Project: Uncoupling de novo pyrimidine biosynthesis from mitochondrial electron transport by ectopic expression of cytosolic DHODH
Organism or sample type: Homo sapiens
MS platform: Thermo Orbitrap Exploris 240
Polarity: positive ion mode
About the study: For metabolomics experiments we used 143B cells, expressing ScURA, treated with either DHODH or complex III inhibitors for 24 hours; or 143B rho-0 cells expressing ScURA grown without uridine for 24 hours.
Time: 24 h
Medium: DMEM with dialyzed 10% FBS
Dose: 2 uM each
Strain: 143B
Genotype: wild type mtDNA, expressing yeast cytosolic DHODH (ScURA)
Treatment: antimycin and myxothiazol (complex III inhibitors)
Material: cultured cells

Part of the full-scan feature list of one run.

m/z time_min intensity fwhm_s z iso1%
561.829 14.54 9.4e5 15 - -
739.314 14.54 7.5e5 6 2 88
61.424 14.54 6.9e5 16 - -
751.776 14.54 6.0e5 9 - -
875.776 14.54 6.0e5 13 - -
63.428 14.54 5.3e5 11 - -
212.033 14.54 4.9e5 22 - -
823.296 14.54 4.6e5 12 2 110
675.341 14.54 4.4e5 14 - -
865.287 14.54 4.3e5 7 - -
572.820 14.54 4.1e5 11 - -
292.921 14.54 4.0e5 18 - -
65.870 14.54 3.7e5 17 - -
779.834 14.54 3.7e5 5 1 33
870.704 14.54 3.6e5 12 - -
885.296 14.54 3.2e5 8 2 104
75.201 14.54 3.1e5 9 - -
423.881 14.54 3.0e5 8 - -
504.850 14.54 3.0e5 15 - -
70.755 14.54 2.9e5 15 - -
357.909 14.54 2.9e5 13 - -
519.825 14.54 2.8e5 9 - -
814.278 14.54 2.8e5 5 - -
186.957 14.54 2.4e5 21 - -
128.974 14.54 2.3e5 13 - -
896.288 14.54 2.2e5 8 - -
95.219 14.54 1.7e5 12 - -
80.869 14.54 1.4e5 8 - -
100.721 14.54 8.9e4 7 - -
833.785 14.56 1.1e6 14 - -
895.786 14.56 9.3e5 9 - -
667.793 14.56 7.6e5 13 - -
678.770 14.56 7.4e5 14 - -
781.305 14.56 5.8e5 10 2 57
686.332 14.56 5.4e5 12 2 62
320.904 14.56 5.2e5 21 - -
217.105 14.56 4.5e5 28 - -
621.857 14.56 4.3e5 8 - -
477.847 14.56 4.1e5 13 - -
466.855 14.56 4.0e5 8 - -
106.972 14.56 3.9e5 23 - -
72.759 14.56 3.9e5 9 - -
633.350 14.56 3.8e5 9 - -
873.804 14.56 3.8e5 16 - -
613.340 14.56 3.7e5 8 - -
624.331 14.56 3.7e5 18 - -
70.317 14.56 3.7e5 17 - -
60.985 14.56 3.6e5 17 - -
102.974 14.56 3.6e5 18 - -
834.287 14.56 3.4e5 15 - -
677.313 14.56 3.4e5 6 - -
657.304 14.56 2.8e5 12 - -
750.304 14.56 2.7e5 15 - -
835.759 14.56 2.6e5 8 - -
890.700 14.56 2.5e5 15 - -
606.295 14.56 2.3e5 6 - -
846.749 14.56 2.3e5 7 - -
251.944 14.56 1.9e5 17 - -
622.811 14.56 1.9e5 13 - -
401.898 14.56 1.9e5 11 - -
615.313 14.56 1.8e5 17 - -
203.223 14.56 1.6e5 17 - -
730.296 14.56 1.5e5 6 - -
316.907 14.56 1.5e5 7 - -
111.712 14.56 1.3e5 10 - -
86.756 14.56 1.3e5 7 - -
77.205 14.56 1.2e5 10 - -
605.793 14.57 9.7e5 13 - -
593.833 14.57 7.8e5 15 - -
590.857 14.57 6.5e5 13 - -
705.839 14.57 6.1e5 10 - -
731.753 14.57 5.4e5 13 - -
340.896 14.57 5.3e5 15 - -
68.728 14.57 5.3e5 16 - -
697.323 14.57 5.2e5 15 2 50
644.340 14.57 4.9e5 7 - -
442.901 14.57 4.7e5 18 - -
340.869 14.57 4.5e5 9 - -
226.925 14.57 4.4e5 11 - -
708.314 14.57 3.7e5 16 - -
792.296 14.57 3.0e5 14 - -
740.816 14.57 3.0e5 14 - -
635.323 14.57 2.7e5 13 - -
82.090 14.57 2.3e5 13 - -
201.073 14.57 1.9e5 23 - -
88.979 14.57 1.9e5 17 - -
304.891 14.57 1.4e5 12 - -
68.093 14.57 1.1e5 7 - -
519.838 14.59 9.1e5 13 - -
426.869 14.59 7.2e5 15 - -
771.785 14.59 7.2e5 16 - -
677.815 14.59 7.1e5 13 - -
747.831 14.59 7.0e5 11 - -
212.936 14.59 6.9e5 21 - -
854.296 14.59 6.4e5 13 - -
812.306 14.59 6.1e5 13 2 80
801.315 14.59 6.0e5 10 - -
855.767 14.59 5.1e5 14 - -
526.832 14.59 4.9e5 17 - -
759.323 14.59 4.5e5 13 - -
